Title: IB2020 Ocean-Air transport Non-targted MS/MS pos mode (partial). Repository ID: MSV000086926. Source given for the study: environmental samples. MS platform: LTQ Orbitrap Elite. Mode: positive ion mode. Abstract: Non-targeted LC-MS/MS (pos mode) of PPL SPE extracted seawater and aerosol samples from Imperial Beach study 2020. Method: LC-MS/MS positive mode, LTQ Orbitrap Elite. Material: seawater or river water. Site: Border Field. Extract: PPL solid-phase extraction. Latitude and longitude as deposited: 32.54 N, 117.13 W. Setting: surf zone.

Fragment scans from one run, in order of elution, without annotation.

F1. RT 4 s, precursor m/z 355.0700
# m/z	intensity
91.057	999
285.009	985
355.069	862
303.019	499
268.977	338
286.988	187
73.047	98
114.073	75
166.158	39
89.904	37
267.000	37
149.188	35
71.047	33
157.087	33

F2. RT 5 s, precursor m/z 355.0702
# m/z	intensity
91.057	999
285.009	952
355.069	763
303.019	469
268.978	323
286.988	140
114.073	88
73.047	64
84.091	39
109.108	36
324.244	36
280.856	35
335.390	35
76.931	35
60.921	34

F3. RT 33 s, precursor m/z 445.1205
# m/z	intensity
308.847	999
250.938	282
164.919	219
90.976	187
232.927	143
80.947	88
306.848	86
152.021	61
384.661	56
118.910	55
166.874	52
75.978	52
137.021	52
388.928	52
193.048	49
77.876	47
53.984	47

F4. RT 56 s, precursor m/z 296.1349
# m/z	intensity
296.132	999
180.101	50
278.098	43
278.064	23
250.070	11
260.090	11
251.103	11
279.095	9
232.097	8
278.141	8
236.093	6
190.107	6
260.054	6
237.087	5
234.113	5

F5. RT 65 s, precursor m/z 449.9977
# m/z	intensity
265.039	999
221.050	559
59.061	205
449.997	202
264.032	72
432.140	67
220.043	52
188.071	50
404.100	31
204.047	23
414.127	21
433.127	21
171.077	21
404.145	20
193.056	20
386.135	20
348.950	18
298.108	17
386.091	16
414.082	13
161.945	13
405.130	13

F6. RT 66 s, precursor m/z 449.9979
# m/z	intensity
265.039	999
221.050	529
449.998	223
59.060	196
264.032	71
188.070	58
432.138	47
432.086	43
193.056	42
220.043	40
171.075	26
386.088	22
404.101	21
237.044	21
194.025	21
386.128	21
195.034	19
414.121	19
404.143	18
192.047	17
247.052	17
204.046	16

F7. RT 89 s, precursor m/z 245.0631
# m/z	intensity
245.062	999
187.057	21
200.129	9
217.099	8
227.144	8
227.083	6
199.112	6
185.073	6

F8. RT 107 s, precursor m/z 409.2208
# m/z	intensity
391.108	999
166.072	952
363.114	674
391.154	584
345.103	450
373.099	369
347.122	241
349.099	209
345.141	209
169.048	192
373.135	192
363.155	167
317.107	165
365.129	161
244.079	158
319.127	146
329.108	134
349.137	130
318.093	126
346.126	119
365.170	117
364.102	113

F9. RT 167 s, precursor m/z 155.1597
# m/z	intensity
155.159	999
121.098	732
92.060	269
91.054	160
93.066	12
109.064	12

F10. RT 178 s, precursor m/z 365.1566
# m/z	intensity
365.162	999
347.121	88
347.161	69
319.126	32
305.110	20
333.107	17
301.111	17
306.161	16
329.109	15
321.117	15
329.146	12
348.105	12
305.150	11
337.142	10
333.142	9
277.096	9
303.132	9
348.142	8
323.121	8
319.163	8
320.113	8
289.117	8

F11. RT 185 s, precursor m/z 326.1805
# m/z	intensity
232.022	999
308.108	595
308.184	548
280.152	513
266.138	489
289.703	276
255.276	271
83.918	268
94.099	263
178.892	262
108.026	254
195.001	253
229.138	252
262.143	249
191.845	247
149.090	246
270.775	244
51.988	232

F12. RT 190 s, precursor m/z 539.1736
# m/z	intensity
539.170	999
393.208	208
419.222	17
349.182	14
407.186	12
521.208	10

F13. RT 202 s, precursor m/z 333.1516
# m/z	intensity
333.151	999
333.183	31

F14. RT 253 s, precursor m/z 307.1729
# m/z	intensity
185.136	999
307.172	743
186.139	82
153.110	16
85.084	15
105.033	14
275.146	12

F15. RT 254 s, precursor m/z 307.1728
# m/z	intensity
185.136	999
307.173	749
186.139	83
198.031	16
153.110	16
105.033	15
85.084	13
275.147	12

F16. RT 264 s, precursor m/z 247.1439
# m/z	intensity
247.147	999
202.122	667
230.117	391
212.106	79
201.126	75
188.106	60
147.055	59
187.111	58
229.097	56
201.090	56
229.122	41
173.096	40
202.087	39
218.103	36
159.117	36
229.133	35
174.091	35
229.235	35
204.137	34
227.049	32
215.082	31
219.115	29

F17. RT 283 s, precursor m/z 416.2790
# m/z	intensity
416.281	999
398.268	514
274.216	228
190.159	82
89.059	50
380.258	45
398.164	38
133.085	38
178.158	24
184.073	24
177.150	23
370.169	23
138.127	19
104.107	17
352.159	16
370.272	15
259.132	13
164.143	12
188.143	11
335.148	11
134.089	11
354.279	11

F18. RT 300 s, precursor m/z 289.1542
# m/z	intensity
289.156	999
150.054	858
138.091	619
272.127	562
164.070	386
122.060	314
230.117	232
140.106	227
244.132	167
97.064	155
152.070	151
243.137	136
108.044	95
244.097	92
271.135	90
271.107	70
229.120	68
160.075	68
261.163	62
202.086	49
202.122	49
201.126	43

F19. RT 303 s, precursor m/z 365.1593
# m/z	intensity
365.155	999
347.147	318
301.141	212
319.153	191
329.137	161
273.147	119
259.130	108
305.138	105
269.190	95
283.132	93
287.127	89
255.137	87
245.117	84
319.124	80
329.173	78
241.121	74
168.101	73
323.122	73
303.155	70
291.130	70
231.136	68
173.096	64

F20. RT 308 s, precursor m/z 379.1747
# m/z	intensity
379.179	999
361.165	174
315.159	120
343.155	84
333.171	84
361.127	80
297.149	72
319.155	62
301.145	58
315.123	52
333.135	50
255.137	48
287.130	45
287.162	43
273.146	41
269.154	37
215.106	35
205.084	34
229.122	34
325.144	34
259.131	34
361.247	34

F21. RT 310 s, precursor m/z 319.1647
# m/z	intensity
166.086	999
194.081	939
148.075	789
273.161	396
301.153	200
164.070	144
255.137	83
136.075	79
150.055	74
259.142	61
152.070	57
291.171	54
301.182	46
283.137	43
124.075	42
178.086	41
227.142	41
287.140	39
245.116	39
213.127	39
301.115	37
273.114	36

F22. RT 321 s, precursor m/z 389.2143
# m/z	intensity
389.213	999
331.208	24
371.148	20
343.154	17
371.185	14
325.179	12
343.191	12
297.149	11
345.167	10
353.175	9
325.143	8
353.139	8
327.158	8
329.176	7
283.132	6
329.139	6
311.163	6
307.169	6
315.159	5
307.132	5
213.127	5

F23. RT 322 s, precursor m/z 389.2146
# m/z	intensity
389.211	999
331.208	27
371.148	19
371.187	17
343.152	15
325.178	13
343.189	12
353.176	10
329.138	9
315.157	8
325.142	8
329.174	8
297.146	8
345.165	7
283.168	7
353.143	7
283.133	7
227.105	6
327.156	6
307.167	6

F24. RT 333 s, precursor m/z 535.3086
# m/z	intensity
535.302	999
517.203	83
499.206	70
149.096	60
123.080	59
215.107	58
489.223	57
161.096	53
135.080	50
453.193	48
177.091	47
165.091	45
473.212	45
171.117	41
167.070	40
463.253	39
235.132	39
347.165	38
219.279	38
133.101	33
109.065	32
191.106	31

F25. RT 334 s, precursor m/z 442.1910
# m/z	intensity
424.179	999
442.189	135
388.203	106

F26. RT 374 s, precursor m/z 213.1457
# m/z	intensity
213.145	999
185.096	15
185.132	14
157.101	13
195.116	10
195.137	9
171.117	7
171.080	7
143.085	6
198.103	5

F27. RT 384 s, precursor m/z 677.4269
# m/z	intensity
156.101	999
157.105	434
324.106	127
158.107	87
659.413	48
615.415	39
126.090	36
245.155	27
306.098	25
597.406	24
641.394	23
244.153	22
409.159	22
477.358	21
121.064	20
521.344	19
224.126	19
261.328	18
211.144	16
498.218	14
437.234	14
170.928	14

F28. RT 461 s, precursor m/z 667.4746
# m/z	intensity
667.476	999
107.085	72
631.276	72
145.100	70
649.849	69
270.755	65
205.769	62
155.069	60
100.966	59
50.986	58
81.061	56
259.274	55
163.022	54
52.019	49

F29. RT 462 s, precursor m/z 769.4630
# m/z	intensity
769.461	999
709.440	470
691.433	88
710.441	80
692.427	37
751.435	31
673.417	25
184.073	21
176.951	17
449.222	16
438.104	13

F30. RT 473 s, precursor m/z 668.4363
# m/z	intensity
668.435	999
536.393	615
518.383	201
500.372	65
537.396	54
519.385	27
156.100	23
444.346	22
312.217	22
238.180	21
650.419	18
540.306	17
184.074	15
632.404	14
462.357	12
210.186	12
426.331	10
235.170	7
284.220	7
118.032	7
595.559	7
644.326	6

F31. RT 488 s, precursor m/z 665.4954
# m/z	intensity
665.489	999
184.072	39
537.354	22
149.096	19
629.348	17
553.404	16
167.106	15
185.097	14
163.112	14
221.155	13
391.176	11
263.162	11
151.075	11
114.082	11
386.768	11
245.119	11
370.731	11
462.234	10

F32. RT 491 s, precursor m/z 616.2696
# m/z	intensity
488.356	999
236.148	360
470.346	348
213.148	90
184.073	79
452.333	40
133.085	38
199.132	36
144.102	30
117.091	24
89.059	20
95.086	19
282.888	19
59.049	17
273.887	15
73.028	14
474.954	14
197.046	14
104.106	13
211.758	12
149.096	12
200.128	12

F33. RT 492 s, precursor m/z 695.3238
# m/z	intensity
695.316	999
533.271	380
184.072	167
149.095	96
247.132	90
555.309	64
120.059	61
425.955	61
230.739	59
155.084	59
153.956	59
147.116	59
628.801	58
269.245	57
96.964	53

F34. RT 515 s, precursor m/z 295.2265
# m/z	intensity
295.228	999
277.215	787
165.127	208
151.111	124
113.096	117
235.114	101
109.101	96
95.085	91
221.132	88
253.159	85
253.124	85
259.204	83
149.097	81
235.150	80
107.086	80
135.116	72
85.101	72
133.100	70
147.116	70
249.163	67
121.100	65
119.085	63

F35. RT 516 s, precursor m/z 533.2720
# m/z	intensity
533.264	999
104.106	26
259.078	22
203.052	16
371.218	13
132.101	10
185.041	10

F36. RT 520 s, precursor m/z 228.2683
# m/z	intensity
228.268	999
85.101	5

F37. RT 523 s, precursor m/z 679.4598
# m/z	intensity
679.458	999
184.073	147
104.106	24
185.076	8
124.999	6
86.096	5

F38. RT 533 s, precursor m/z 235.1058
# m/z	intensity
235.105	999
151.038	563
111.053	221
152.042	30

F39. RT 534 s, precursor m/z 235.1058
# m/z	intensity
235.105	999
151.038	464
111.053	163
152.042	11

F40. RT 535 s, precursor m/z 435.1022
# m/z	intensity
412.122	999
430.133	541
179.106	407
407.117	388
308.197	320
389.106	171
394.110	115
207.137	78
166.098	63
293.173	59
243.046	42
249.184	34
257.061	34
369.081	31
371.096	25
145.101	21
233.116	20
153.091	20
251.128	17
189.127	17
233.153	16
95.085	15

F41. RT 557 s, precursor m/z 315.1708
# m/z	intensity
315.171	999
170.085	953
154.108	538
171.089	68
153.102	43
186.165	42
114.961	37
155.112	37
181.086	25
115.967	21
283.114	21
116.974	20
251.058	10

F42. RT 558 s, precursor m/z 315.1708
# m/z	intensity
315.170	999
170.085	670
154.108	360
186.164	32
153.102	29
171.089	27
114.961	26
181.086	20
283.114	16
155.112	13
116.973	13
115.967	13
251.057	9
216.156	7

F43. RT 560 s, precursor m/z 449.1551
# m/z	intensity
426.138	999
421.133	618
444.149	557
403.122	214
449.153	148
408.127	115
383.096	35
257.062	30
365.086	25
385.111	25
243.046	24
445.169	18
145.101	16
271.077	16
113.059	15
367.107	12
147.116	12
95.085	11
121.101	10
131.085	10
159.117	10

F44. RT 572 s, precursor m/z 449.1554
# m/z	intensity
421.133	999
426.138	631
403.121	372
444.148	364
383.095	125
408.126	77
449.160	77
385.107	37
365.085	33
367.097	29
445.169	28
431.253	22
401.101	19
229.030	19
145.100	19
133.100	18
381.079	18
393.100	18
155.009	18
283.111	17
137.058	17
406.109	17

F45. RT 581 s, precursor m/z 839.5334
# m/z	intensity
839.530	999
839.730	29

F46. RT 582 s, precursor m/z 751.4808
# m/z	intensity
751.479	999

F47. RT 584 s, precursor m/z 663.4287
# m/z	intensity
663.427	999
663.566	30

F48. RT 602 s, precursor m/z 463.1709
# m/z	intensity
435.148	999
440.153	906
458.164	572
417.138	312
463.170	156
207.137	126
422.142	112
397.112	93
336.228	61
379.102	34
459.188	26
399.124	24
395.097	21
194.129	20
415.121	20
381.122	20
145.101	17
453.154	14
420.125	14
109.101	14
89.059	13
179.107	12

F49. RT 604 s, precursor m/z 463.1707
# m/z	intensity
435.149	999
440.154	868
458.165	556
417.138	306
463.166	148
422.142	112
397.111	109
399.127	35
379.102	34
459.188	30
381.112	23
109.101	18
297.129	18
179.106	16
145.101	15
336.227	15
133.101	14
440.202	14
453.156	14
395.095	14
207.137	14
119.085	14

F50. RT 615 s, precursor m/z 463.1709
# m/z	intensity
435.148	999
440.154	532
417.138	329
458.164	325
397.112	133
422.142	89
463.171	85
399.126	44
381.114	36
395.091	25
415.120	23
109.100	21
459.180	21
133.100	20
379.098	19
149.095	18
135.116	16
420.128	16
151.074	16
95.085	16
161.095	15
145.100	15

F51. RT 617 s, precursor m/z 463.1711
# m/z	intensity
435.148	999
440.153	483
417.137	345
458.164	324
397.112	114
422.139	65
463.165	60
379.100	28
381.120	24
420.126	24
415.122	22
399.130	21
95.085	18
445.262	18
109.101	17
145.101	17
395.095	17
173.132	17
135.117	15
109.064	15
459.183	15
453.160	15

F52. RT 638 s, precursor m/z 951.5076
# m/z	intensity
677.311	999
405.135	816
515.259	585
951.501	472
678.315	270
347.094	258
516.262	127
406.139	113
789.452	83
365.103	63
243.084	59
331.226	38
790.452	38
127.037	37
348.097	35
97.027	32
85.027	26
185.041	24
184.072	21
131.084	14
757.046	13
187.934	13

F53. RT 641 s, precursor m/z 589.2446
# m/z	intensity
589.242	999
529.221	104
530.226	72
531.231	16
485.233	8
513.232	7

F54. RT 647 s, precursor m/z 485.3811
# m/z	intensity
485.379	999
471.176	6

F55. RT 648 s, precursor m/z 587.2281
# m/z	intensity
512.215	999
528.206	958
544.241	955
587.222	717
484.218	366
543.235	228
483.210	217
51.900	136
172.917	136
181.100	131
268.211	128
519.175	128
359.766	127
213.098	124
81.064	124
422.689	124
208.222	120
356.651	119
294.346	118
324.779	117
191.963	114
122.002	114

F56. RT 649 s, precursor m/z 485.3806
# m/z	intensity
485.380	999
485.194	209
484.185	5

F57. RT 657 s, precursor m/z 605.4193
# m/z	intensity
545.252	999
573.247	222
605.420	164
459.217	45
513.229	22
485.234	19
517.263	18
529.256	11
257.189	11

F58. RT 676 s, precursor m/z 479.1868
# m/z	intensity
474.180	999
274.121	562
451.164	427
260.106	397
456.169	365
261.114	275
275.129	261
316.168	225
191.036	185
288.137	155
479.186	155
246.090	153
395.117	108
341.071	97
315.162	92
339.055	90
355.086	83
273.114	82
247.098	76
301.003	73
297.008	72
327.055	71

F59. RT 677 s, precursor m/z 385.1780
# m/z	intensity
385.180	999
367.335	27
255.211	6
161.133	5
159.116	5

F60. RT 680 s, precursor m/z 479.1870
# m/z	intensity
474.180	999
260.106	600
451.164	553
274.122	551
456.169	380
261.114	302
316.168	239
246.091	237
275.130	194
263.256	169
262.252	157
191.036	155
288.137	154
479.186	138
339.055	126
395.117	115
247.098	111
301.003	108
327.055	106
341.070	101
315.161	97
282.992	90
